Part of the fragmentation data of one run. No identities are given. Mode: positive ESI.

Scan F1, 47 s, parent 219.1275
**Vs, above 70% of base peak** 132.1079, 154.1442, 183.9798, 199.9241, 201.9961, 209.9514
**S, 30-70%** 173.1323

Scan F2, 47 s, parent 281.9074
**Vs, above 70% of base peak** 263.9057
**S, 30-70%** 227.8876, 237.8763
**M, 10-30%** 137.0413, 205.0959, 209.8745, 224.9810, 265.0815, 269.9129, 279.9149

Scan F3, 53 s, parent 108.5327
**Vs, above 70% of base peak** 98.5130

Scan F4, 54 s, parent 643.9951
**Vs, above 70% of base peak** 393.8568, 588.7428
**S, 30-70%** 478.7726, 511.3339, 565.7709
**M, 10-30%** 483.8426

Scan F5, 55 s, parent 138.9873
**Vs, above 70% of base peak** 102.9690
**S, 30-70%** 84.9588, 120.9782, 138.9912
**M, 10-30%** 121.0002
**W, below 10%** 134.9376

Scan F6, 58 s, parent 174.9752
**Vs, above 70% of base peak** 115.0344, 157.9984
**S, 30-70%** 125.0001, 128.0157, 156.9611

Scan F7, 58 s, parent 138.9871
**Vs, above 70% of base peak** 84.9600, 102.9680, 120.9785

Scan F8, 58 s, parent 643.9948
**Vs, above 70% of base peak** 462.7137, 542.8828
**S, 30-70%** 439.7449, 506.7102, 527.0050, 529.0362, 538.9913, 609.7892
**M, 10-30%** 512.3666, 589.2774

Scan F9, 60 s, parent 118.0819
**Vs, above 70% of base peak** 118.0846
**M, 10-30%** 100.0204, 101.0558
**W, below 10%** 113.9607

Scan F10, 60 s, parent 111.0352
**Vs, above 70% of base peak** 97.0278
**S, 30-70%** 81.0157, 88.0207, 96.0003, 100.0306

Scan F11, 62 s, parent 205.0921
**Vs, above 70% of base peak** 188.0703
**M, 10-30%** 114.0550, 146.0581, 189.0737
**W, below 10%** 122.9546, 164.9648, 170.0630, 180.9368, 188.9755, 202.9757

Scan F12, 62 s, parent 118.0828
**Vs, above 70% of base peak** 100.0237

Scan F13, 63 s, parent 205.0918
**Vs, above 70% of base peak** 188.0704
**M, 10-30%** 146.0601, 189.0709, 205.0951
**W, below 10%** 130.0654, 143.0737, 144.0781, 159.0884, 170.9624, 200.9941

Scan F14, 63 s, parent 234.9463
**Vs, above 70% of base peak** 84.9584, 182.9466
**S, 30-70%** 165.0046, 191.0512, 207.0367, 219.0542
**M, 10-30%** 217.1059

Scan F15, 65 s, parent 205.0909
**Vs, above 70% of base peak** 188.0694
**M, 10-30%** 146.0626, 189.0769
**W, below 10%** 118.0623, 142.1002, 144.0822, 147.0587, 170.0569, 182.0423, 185.9673

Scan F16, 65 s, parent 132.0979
**Vs, above 70% of base peak** 132.1005
**S, 30-70%** 91.0171
**M, 10-30%** 86.0989, 96.9939, 113.9602

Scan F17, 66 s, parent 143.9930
**Vs, above 70% of base peak** 84.9588
**S, 30-70%** 83.0180, 88.9501, 97.9573, 102.9658, 120.9806, 133.9814, 138.9978, 143.9950
**M, 10-30%** 115.9645

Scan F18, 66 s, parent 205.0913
**Vs, above 70% of base peak** 188.0701
**M, 10-30%** 146.0588, 189.0758
**W, below 10%** 106.9601, 118.0662, 144.0867, 159.0932, 159.1300, 188.1740, 188.9799

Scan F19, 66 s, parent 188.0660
**Vs, above 70% of base peak** 84.9608, 146.0629
**S, 30-70%** 144.0799, 170.9643

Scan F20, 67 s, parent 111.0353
**Vs, above 70% of base peak** 88.0221, 91.0256
**M, 10-30%** 91.0020

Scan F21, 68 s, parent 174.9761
**Vs, above 70% of base peak** 106.9915, 158.0010, 165.1698

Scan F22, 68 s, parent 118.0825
**Vs, above 70% of base peak** 118.0830
**M, 10-30%** 117.9811

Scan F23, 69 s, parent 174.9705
**Vs, above 70% of base peak** 174.9717
**S, 30-70%** 106.9962, 133.0474, 156.9565, 157.9990
**M, 10-30%** 120.9525, 125.0079, 134.9889, 156.9780
**W, below 10%** 157.1469

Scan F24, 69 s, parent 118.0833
**Vs, above 70% of base peak** 118.0870
**S, 30-70%** 107.0419
**W, below 10%** 101.2057

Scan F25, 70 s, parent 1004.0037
**Vs, above 70% of base peak** 944.0038
**M, 10-30%** 84.0765, 87.0556, 837.8789, 944.9822
**W, below 10%** 223.8976, 839.1058, 921.9904, 946.0049, 959.0081

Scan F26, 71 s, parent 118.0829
**Vs, above 70% of base peak** 118.0854
**M, 10-30%** 107.0417

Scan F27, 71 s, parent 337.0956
**Vs, above 70% of base peak** 100.0748, 101.0620, 236.8827
**S, 30-70%** 224.9335, 225.9456, 254.0145, 308.9005
**M, 10-30%** 107.8782, 192.9003, 280.1092

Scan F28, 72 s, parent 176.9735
**Vs, above 70% of base peak** 159.9600
**S, 30-70%** 101.0677, 117.9842, 158.0049, 159.0418, 160.0143
**M, 10-30%** 84.9606, 125.9025

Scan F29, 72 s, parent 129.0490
**Vs, above 70% of base peak** 129.0501
**S, 30-70%** 84.0812, 102.0926, 115.0034
**M, 10-30%** 116.9840

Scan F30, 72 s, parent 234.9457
**Vs, above 70% of base peak** 193.9504
**S, 30-70%** 207.0283, 208.9163

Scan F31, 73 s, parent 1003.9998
**Vs, above 70% of base peak** 943.9896
**S, 30-70%** 944.9895
**M, 10-30%** 485.1367, 768.6882, 789.9952, 809.8562, 946.0089
**W, below 10%** 684.1467, 832.6241, 897.7015

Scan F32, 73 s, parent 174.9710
**Vs, above 70% of base peak** 174.9736
**M, 10-30%** 115.0332, 132.0364, 146.0271, 148.9623, 156.9692, 158.9585
**W, below 10%** 97.0073

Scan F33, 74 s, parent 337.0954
**Vs, above 70% of base peak** 127.1097, 257.2503, 264.9305, 287.9845, 294.9259
**S, 30-70%** 288.9019, 319.2151, 320.8913
**M, 10-30%** 295.2989

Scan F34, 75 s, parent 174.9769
**Vs, above 70% of base peak** 174.9778
**S, 30-70%** 156.9724
**M, 10-30%** 130.0493, 138.9629, 157.0836, 157.9981
**W, below 10%** 148.0441

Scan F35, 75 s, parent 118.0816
**Vs, above 70% of base peak** 118.0838
**W, below 10%** 118.1489

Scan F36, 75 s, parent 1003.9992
**Vs, above 70% of base peak** 943.9852
**M, 10-30%** 84.0843, 523.9982, 812.1738, 944.9886
**W, below 10%** 83.0277, 86.9099, 157.0821, 497.9070, 902.2286

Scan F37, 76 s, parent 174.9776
**Vs, above 70% of base peak** 174.9796
**S, 30-70%** 106.9884
**M, 10-30%** 128.9675, 158.9531, 164.9824

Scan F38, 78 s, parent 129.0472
**Vs, above 70% of base peak** 121.0037
**S, 30-70%** 92.9459

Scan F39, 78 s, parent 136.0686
**Vs, above 70% of base peak** 136.0726

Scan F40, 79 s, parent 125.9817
**Vs, above 70% of base peak** 90.9489
**S, 30-70%** 117.0139

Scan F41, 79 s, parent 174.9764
**Vs, above 70% of base peak** 174.9740
**S, 30-70%** 153.0352
**M, 10-30%** 130.0374, 157.9596
**W, below 10%** 158.9586, 171.8428

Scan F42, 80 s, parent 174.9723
**Vs, above 70% of base peak** 116.0376, 150.0453, 156.9726, 169.9476

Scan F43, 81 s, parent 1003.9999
**Vs, above 70% of base peak** 944.0002
**M, 10-30%** 944.9932
**W, below 10%** 433.9832, 485.0584, 512.8275, 748.7554, 756.8887, 767.1241, 831.2701, 944.3886

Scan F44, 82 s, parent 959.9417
**Vs, above 70% of base peak** 432.8289, 565.9857, 668.1591, 957.9772
**S, 30-70%** 438.9374, 498.4876, 549.4609, 638.6425, 651.8358, 782.7358

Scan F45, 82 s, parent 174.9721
**Vs, above 70% of base peak** 174.9739
**M, 10-30%** 156.9672, 171.0656
**W, below 10%** 77.0529, 84.9644

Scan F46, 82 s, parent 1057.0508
**Vs, above 70% of base peak** 943.9906
**S, 30-70%** 944.9782
**M, 10-30%** 741.6907, 759.6816, 767.3075, 801.8027, 814.6536, 859.6511, 945.0630, 994.6238

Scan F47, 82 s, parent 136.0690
**Vs, above 70% of base peak** 136.0726
**M, 10-30%** 102.9871

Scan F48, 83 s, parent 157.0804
**Vs, above 70% of base peak** 157.0822
**M, 10-30%** 139.1145
**W, below 10%** 114.9682

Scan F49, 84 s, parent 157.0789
**Vs, above 70% of base peak** 157.0807
**M, 10-30%** 134.0616, 140.0904, 154.0050

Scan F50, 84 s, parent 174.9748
**Vs, above 70% of base peak** 174.9717
**S, 30-70%** 158.0031
**M, 10-30%** 100.0755, 106.9977, 115.0648, 124.9977, 146.9633, 148.0473, 156.9702, 158.0775

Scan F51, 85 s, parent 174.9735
**Vs, above 70% of base peak** 138.9650, 156.9573, 161.0496
**S, 30-70%** 115.0317, 125.0025, 146.0820, 147.0363, 157.9999, 158.0144

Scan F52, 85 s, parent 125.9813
**Vs, above 70% of base peak** 99.0023
**M, 10-30%** 107.9697
**W, below 10%** 108.9839

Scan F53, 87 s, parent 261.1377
**Vs, above 70% of base peak** 132.0999, 261.1364
**M, 10-30%** 87.0614, 89.0644, 95.0485, 130.0488, 185.9031, 216.9727, 244.1973, 245.0655

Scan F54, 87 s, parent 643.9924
**Vs, above 70% of base peak** 440.8166, 499.5389, 551.3603, 590.8177
**S, 30-70%** 347.8135, 608.9078, 624.0025, 636.0994

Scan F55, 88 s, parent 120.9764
**Vs, above 70% of base peak** 84.9583, 102.9690
**S, 30-70%** 79.0142
**W, below 10%** 86.1032

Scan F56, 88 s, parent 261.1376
**Vs, above 70% of base peak** 261.1410
**S, 30-70%** 132.1020, 133.1030, 244.1281, 245.1966, 250.9355, 251.9018
**M, 10-30%** 198.1195, 242.9432, 250.1106

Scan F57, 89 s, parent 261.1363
**Vs, above 70% of base peak** 261.1346
**S, 30-70%** 132.0977
**M, 10-30%** 217.0759, 226.9950, 245.0714
**W, below 10%** 183.8391

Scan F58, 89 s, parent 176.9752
**Vs, above 70% of base peak** 136.0735, 158.0046
**S, 30-70%** 88.9530, 113.9678, 141.9418, 158.9738
**M, 10-30%** 106.9872

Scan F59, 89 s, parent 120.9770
**Vs, above 70% of base peak** 84.9581
**M, 10-30%** 102.9713

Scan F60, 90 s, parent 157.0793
**Vs, above 70% of base peak** 157.0827
**M, 10-30%** 113.0579, 124.0495, 124.9721, 125.9700, 132.0383, 142.9839, 152.9858

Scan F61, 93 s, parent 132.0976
**Vs, above 70% of base peak** 86.0942

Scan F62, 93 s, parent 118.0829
**Vs, above 70% of base peak** 118.0870
**S, 30-70%** 118.1233
**M, 10-30%** 118.0229, 118.0652

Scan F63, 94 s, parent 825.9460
**Vs, above 70% of base peak** 157.0854, 336.9084, 461.9909, 467.9284, 559.8387, 675.9164, 693.9542, 733.2067, 735.7416
**S, 30-70%** 731.2372

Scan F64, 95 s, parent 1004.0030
**Vs, above 70% of base peak** 943.9831
**M, 10-30%** 790.6796, 945.0283
**W, below 10%** 383.0829, 412.8763, 453.9568, 617.1946, 709.7090, 882.1424, 902.9977

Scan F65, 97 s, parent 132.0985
**Vs, above 70% of base peak** 132.1011
**S, 30-70%** 86.0959, 113.9641
**M, 10-30%** 113.0584

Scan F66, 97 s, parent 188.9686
**Vs, above 70% of base peak** 143.9957, 162.0053
**S, 30-70%** 84.9680, 170.9622
**M, 10-30%** 149.0972
**W, below 10%** 144.1653

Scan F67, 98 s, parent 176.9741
**Vs, above 70% of base peak** 125.0000, 159.9740
**S, 30-70%** 97.9685, 141.9568, 147.9933, 152.9995, 157.9983, 158.9691
**M, 10-30%** 159.0002, 167.1257

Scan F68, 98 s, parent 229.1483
**Vs, above 70% of base peak** 116.0679, 229.1511
**M, 10-30%** 170.9627, 194.9067
**W, below 10%** 86.0948, 179.9719, 183.1120

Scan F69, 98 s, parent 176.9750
**Vs, above 70% of base peak** 88.9521, 124.9989, 133.9733, 153.0863
**S, 30-70%** 137.0553, 156.0646, 158.0046, 158.9594, 159.0030, 167.0215

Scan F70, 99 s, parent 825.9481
**Vs, above 70% of base peak** 407.8903, 413.3888, 543.8156, 644.2545
**S, 30-70%** 247.8924, 337.9007, 470.9252, 559.9276, 576.0427, 751.7629

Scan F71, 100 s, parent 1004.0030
**Vs, above 70% of base peak** 943.9898
**M, 10-30%** 785.8776, 922.0106, 944.9993
**W, below 10%** 181.0815, 507.8258, 526.5211, 718.6887, 807.1396, 888.9812

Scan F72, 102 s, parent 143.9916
**Vs, above 70% of base peak** 84.9803, 138.9950
**S, 30-70%** 103.1327, 130.0862
**M, 10-30%** 103.0253

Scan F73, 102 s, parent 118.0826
**Vs, above 70% of base peak** 118.0849
**M, 10-30%** 96.5256
**W, below 10%** 98.1151, 99.6295

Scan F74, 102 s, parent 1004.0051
**Vs, above 70% of base peak** 943.9848
**M, 10-30%** 383.0930, 874.6293, 944.9975
**W, below 10%** 86.0929, 157.0880, 424.4775, 436.8938, 857.7047, 901.9935

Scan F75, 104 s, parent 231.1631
**Vs, above 70% of base peak** 203.9342, 213.9737
**S, 30-70%** 129.0636, 154.9595, 163.9080, 182.0475, 213.9299

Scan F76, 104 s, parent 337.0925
**Vs, above 70% of base peak** 201.1299, 270.0226, 311.1861, 318.9545, 335.1673
**S, 30-70%** 215.8986, 249.0963, 276.9282, 309.9506, 312.9383

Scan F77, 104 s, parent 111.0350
**Vs, above 70% of base peak** 99.5317
**S, 30-70%** 88.0231, 99.5086, 108.5338
**M, 10-30%** 90.5236, 98.5071, 102.1600
**W, below 10%** 100.5163, 102.5610, 109.3670

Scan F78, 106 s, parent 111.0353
**Vs, above 70% of base peak** 77.9993, 89.0239, 100.0309
**S, 30-70%** 74.9747, 97.0272

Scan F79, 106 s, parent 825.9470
**Vs, above 70% of base peak** 469.9185, 545.4238, 627.8212, 690.0681, 736.8439, 740.6760
**S, 30-70%** 245.8915, 355.9185, 714.7418, 730.1487

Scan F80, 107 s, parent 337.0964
**Vs, above 70% of base peak** 176.9097, 222.9198, 291.0723, 327.9092
**S, 30-70%** 198.9306, 284.1804, 313.1309, 316.1458, 330.9197, 335.1597

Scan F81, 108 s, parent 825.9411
**Vs, above 70% of base peak** 353.9217, 570.8498, 577.8442, 581.9284, 591.4572, 706.7477, 729.6181, 823.0934
**S, 30-70%** 263.8959, 693.9869

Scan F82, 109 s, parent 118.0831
**Vs, above 70% of base peak** 118.0851
**M, 10-30%** 118.0358

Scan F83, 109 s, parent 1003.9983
**Vs, above 70% of base peak** 943.9934
**M, 10-30%** 876.6182, 945.0047
**W, below 10%** 157.0855, 307.9366, 510.9151, 747.1990, 777.0575, 835.8560, 885.2701

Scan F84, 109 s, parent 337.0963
**Vs, above 70% of base peak** 337.0991
**M, 10-30%** 101.0580, 233.0402, 275.1832, 281.9097, 290.9121, 292.9038, 312.9043
**W, below 10%** 335.1803, 335.1993

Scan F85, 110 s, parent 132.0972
**Vs, above 70% of base peak** 86.0955, 132.0984
**M, 10-30%** 87.1005, 97.9821, 113.9598

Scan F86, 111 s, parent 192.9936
**Vs, above 70% of base peak** 174.9767, 177.0019
**S, 30-70%** 165.0083
**W, below 10%** 135.0425, 192.9961

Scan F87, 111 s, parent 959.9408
**Vs, above 70% of base peak** 957.9753
**S, 30-70%** 702.0760, 940.9920
**M, 10-30%** 75.9619, 413.8613, 575.7469, 620.9273, 787.8140, 843.9664, 943.9676

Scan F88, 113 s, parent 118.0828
**Vs, above 70% of base peak** 118.0841
**S, 30-70%** 100.9994
**M, 10-30%** 84.9592
**W, below 10%** 109.5256

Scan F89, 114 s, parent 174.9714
**Vs, above 70% of base peak** 106.9892, 125.0050, 140.9504, 154.0568, 158.0715
**S, 30-70%** 138.9622, 158.0019, 172.0125

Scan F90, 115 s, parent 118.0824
**Vs, above 70% of base peak** 118.0847
**M, 10-30%** 115.5062, 116.0003

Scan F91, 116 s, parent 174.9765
**Vs, above 70% of base peak** 174.9792
**M, 10-30%** 120.9624, 128.0198, 138.9632, 155.0612, 156.9665, 157.0692
**W, below 10%** 129.0261, 140.9578, 158.0041

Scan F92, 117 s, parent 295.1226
**Vs, above 70% of base peak** 166.0891
**S, 30-70%** 121.0843, 158.9712, 237.2194, 278.1051, 285.9418
**M, 10-30%** 130.0620, 136.0716, 186.0891, 252.9511

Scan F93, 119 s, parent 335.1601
**Vs, above 70% of base peak** 120.0639, 160.1023, 308.9217
**S, 30-70%** 210.0325, 249.8949
**M, 10-30%** 217.0720, 313.1664

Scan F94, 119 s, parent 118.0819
**Vs, above 70% of base peak** 118.0846
**M, 10-30%** 115.9621

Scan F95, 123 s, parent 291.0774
**Vs, above 70% of base peak** 123.0439, 139.0354
**S, 30-70%** 147.0398
**M, 10-30%** 153.0566, 160.0598, 165.0548, 179.0767, 205.0869, 250.9378, 260.9251

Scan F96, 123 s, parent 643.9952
**Vs, above 70% of base peak** 239.0085, 326.0146, 347.8773, 477.2990, 558.4829
**S, 30-70%** 175.1169, 406.9964, 504.8210, 506.5420, 621.6801

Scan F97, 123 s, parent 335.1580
**Vs, above 70% of base peak** 254.9418, 261.9212, 317.9278, 330.8332
**S, 30-70%** 101.0599, 167.0714, 212.0196, 236.1413, 245.8664, 299.8598

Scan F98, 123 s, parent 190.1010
**Vs, above 70% of base peak** 162.0087
**S, 30-70%** 144.1037, 145.1008, 171.9838
**M, 10-30%** 152.9532

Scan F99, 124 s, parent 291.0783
**Vs, above 70% of base peak** 139.0372
**S, 30-70%** 123.0435, 165.0538
**M, 10-30%** 147.0449, 189.0509, 207.0641
**W, below 10%** 151.0361, 157.0887, 191.1496, 271.9206

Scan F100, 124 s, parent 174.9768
**Vs, above 70% of base peak** 174.9794
**S, 30-70%** 156.9802
**M, 10-30%** 128.0238, 138.9600, 144.1009, 157.9714, 158.0057
**W, below 10%** 127.9387

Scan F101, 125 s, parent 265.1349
**Vs, above 70% of base peak** 205.1220, 229.1180
**S, 30-70%** 125.0568, 147.0751, 174.1000, 175.0020, 177.0115, 187.1082, 203.1088, 247.1335

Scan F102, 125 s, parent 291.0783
**Vs, above 70% of base peak** 139.0372, 165.0556
**S, 30-70%** 123.0416, 147.0453
**M, 10-30%** 152.0403, 169.0517, 179.0729, 207.0643, 248.8830, 274.0764

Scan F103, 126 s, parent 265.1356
**Vs, above 70% of base peak** 120.0818, 247.1348
**S, 30-70%** 91.0495, 109.0625, 130.0484, 154.0832, 165.0783, 168.0968, 205.1043, 213.0970

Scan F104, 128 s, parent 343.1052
**Vs, above 70% of base peak** 343.1102
**S, 30-70%** 282.1444
**M, 10-30%** 159.0726, 181.0519, 187.1449, 211.1502, 222.8889, 271.1815, 301.1415, 341.1204

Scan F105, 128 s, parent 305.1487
**Vs, above 70% of base peak** 137.0580
**M, 10-30%** 90.9747, 138.0619, 201.1142, 215.0926, 273.9211, 303.1186
**W, below 10%** 185.1158, 193.0580, 259.1619

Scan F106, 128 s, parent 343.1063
**Vs, above 70% of base peak** 99.0885, 260.9149, 286.9144, 297.1720
**S, 30-70%** 123.1179, 141.1064, 185.0760, 254.9969, 273.1687, 323.9305

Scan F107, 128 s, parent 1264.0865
**Vs, above 70% of base peak** 943.9947
**S, 30-70%** 343.1094
**M, 10-30%** 344.1131, 945.0038, 946.0044
**W, below 10%** 340.2946, 805.7662, 998.1785, 1058.7340, 1071.2781

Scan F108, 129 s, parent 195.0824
**Vs, above 70% of base peak** 176.9774
**S, 30-70%** 131.0025, 138.0655
**M, 10-30%** 136.0691, 158.9664, 176.0550, 177.0294, 183.9882

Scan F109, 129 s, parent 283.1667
**Vs, above 70% of base peak** 283.1701
**S, 30-70%** 89.0503, 167.1053, 207.0505, 215.8870, 224.0297, 227.0558, 239.1438, 255.0783, 272.9182

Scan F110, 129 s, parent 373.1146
**Vs, above 70% of base peak** 357.2120
**S, 30-70%** 218.8916, 245.8958, 267.0957, 276.9345, 327.2558, 335.0710, 358.0109, 363.8915, 371.2154

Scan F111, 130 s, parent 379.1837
**Vs, above 70% of base peak** 199.1303, 318.2189
**S, 30-70%** 166.0860, 193.0766, 200.1407, 206.0218, 219.1268, 331.2219, 363.0734, 377.1655

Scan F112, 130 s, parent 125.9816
**Vs, above 70% of base peak** 89.9596, 114.0401
**S, 30-70%** 89.9344, 98.9996
**M, 10-30%** 106.9908

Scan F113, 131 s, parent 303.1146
**Vs, above 70% of base peak** 137.0589
**M, 10-30%** 138.0611, 251.0208, 273.1137, 294.9243
**W, below 10%** 110.9713, 153.0110, 185.1138, 285.2952, 290.0626

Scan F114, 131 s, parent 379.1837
**Vs, above 70% of base peak** 318.2285
**S, 30-70%** 199.1363, 200.1363
**M, 10-30%** 83.0531, 185.1180, 256.1033, 319.2412, 331.2044, 357.0460, 361.8637

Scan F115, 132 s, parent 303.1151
**Vs, above 70% of base peak** 137.0583
**M, 10-30%** 94.0380, 95.0849, 107.0742, 189.0745, 191.0163, 241.0791, 286.1125
**W, below 10%** 244.0403, 285.2872

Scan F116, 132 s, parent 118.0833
**Vs, above 70% of base peak** 118.0855
**M, 10-30%** 96.5283

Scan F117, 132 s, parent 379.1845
**Vs, above 70% of base peak** 318.2281
**S, 30-70%** 199.1291
**M, 10-30%** 319.2337
**W, below 10%** 109.1002, 199.0651, 278.8548, 297.2928, 328.9362, 341.2338, 347.1615

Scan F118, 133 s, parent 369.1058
**Vs, above 70% of base peak** 213.0854, 232.0544, 292.9731, 327.1292
**S, 30-70%** 165.0922, 241.0376, 265.0449, 279.0859, 314.0460, 339.8724

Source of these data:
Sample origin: Homo sapiens
Acquired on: maXis
Preparation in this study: Skin swabbed with moist swab (50% ethanol), extracted in ethanol-water 1:1, internal standards sulfadimethoxine and sulfachloropyridazine; reverse phase C18, ESI positive, maXis QTOF.
Clinical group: healthy
Material: facial skin swab
Extract: ethanol-water 1:1
Method: C18 reverse phase, ESI positive, maXis
Data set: Shiseido skin samples
MassIVE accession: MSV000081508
